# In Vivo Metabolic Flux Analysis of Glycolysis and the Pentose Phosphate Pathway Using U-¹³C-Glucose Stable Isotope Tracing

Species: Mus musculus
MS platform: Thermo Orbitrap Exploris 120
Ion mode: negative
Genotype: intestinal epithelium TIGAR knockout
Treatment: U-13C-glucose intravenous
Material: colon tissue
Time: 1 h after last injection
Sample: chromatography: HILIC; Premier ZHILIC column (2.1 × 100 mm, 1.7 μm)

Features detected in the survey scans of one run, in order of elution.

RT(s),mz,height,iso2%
268,134.8947,3.0e5,-
268,216.0238,8.2e5,-
268,186.0384,5.1e5,-
268,194.9057,2.6e5,-
269,307.0671,1.1e6,-
269,446.1515,2.9e5,-
269,230.0394,2.3e5,-
269,154.9474,2.1e5,-
269,189.0129,1.0e6,-
269,142.9986,6.1e5,-
269,134.8947,3.9e5,-
269,88.0404,3.8e5,-
270,99.0088,4.2e5,-
270,194.9058,6.5e5,-
270,96.9696,2.2e5,-
270,129.0194,1.1e6,-
270,146.9660,2.7e5,-
270,180.0594,4.0e5,-
271,115.0037,6.9e5,-
271,173.0931,3.2e5,-
271,154.0622,1.6e6,-
271,78.9590,3.8e5,-
271,404.1045,4.5e5,-
271,278.9814,4.4e5,-
271,85.0295,1.4e6,-
271,71.0138,1.3e6,-
271,177.0404,4.6e5,-
272,89.0244,1.7e6,-
272,162.0488,7.2e5,-
272,92.0345,2.7e5,-
272,115.0037,1.2e6,-
272,78.9590,1.2e6,-
272,105.0387,1.1e6,-
272,377.0855,7.9e5,-
272,158.9391,3.8e5,-
272,408.1624,3.4e5,-
272,379.0827,2.7e5,-
272,214.0480,6.9e5,-
272,166.9751,6.8e5,-
272,284.0987,6.3e5,-
272,72.0091,5.9e5,-
272,95.0251,3.4e5,-
272,197.0576,3.1e5,-
272,298.1297,2.3e5,-
272,109.0407,2.2e5,-
272,341.1089,2.2e5,-
273,114.0197,1.6e6,-
273,112.0517,1.0e6,-
273,173.0559,5.9e5,-
273,390.1017,4.0e5,-
273,148.0616,3.9e5,-
273,178.0721,1.2e6,-
273,172.0526,1.1e6,-
273,97.0295,1.1e6,-
273,291.0915,1.1e6,-
273,173.0932,1.1e6,-
273,146.0652,1.0e6,-
273,171.0492,9.3e5,-
273,244.1302,8.5e5,-
273,317.1290,8.4e5,-
273,293.0982,7.9e5,-
273,323.1460,7.6e5,-
273,292.0950,7.5e5,-
273,98.0611,7.3e5,-
273,341.0296,7.2e5,-
273,265.1479,6.9e5,-
273,199.0013,6.6e5,-
273,201.0255,6.1e5,-
273,366.1089,5.8e5,-
273,253.0565,5.8e5,-
273,128.0353,5.8e5,-
273,293.1757,5.5e5,-
273,88.0404,5.5e5,-
273,225.0994,4.9e5,-
273,223.0927,4.2e5,-
273,296.1083,3.7e5,-
273,526.1076,3.6e5,-
273,504.2634,3.4e5,-
273,217.0369,3.2e5,-
273,184.0728,3.1e5,-
273,123.0484,3.1e5,-
273,120.0316,2.8e5,-
273,100.0678,2.8e5,-
273,241.0942,2.8e5,-
273,281.0045,2.6e5,-
273,100.0404,2.6e5,-
273,106.0419,2.5e5,-
273,330.0808,2.2e5,-
273,175.0625,2.2e5,-
273,217.1193,1.2e6,-
273,127.0513,9.6e5,-
273,221.0859,7.7e5,-
273,120.0384,7.6e5,-
273,222.0620,7.2e5,-
273,113.0244,6.1e5,-
273,294.1016,5.7e5,-
273,237.0915,5.1e5,-
273,168.0778,5.0e5,-
273,160.0615,4.0e5,-
273,166.0544,3.8e5,-
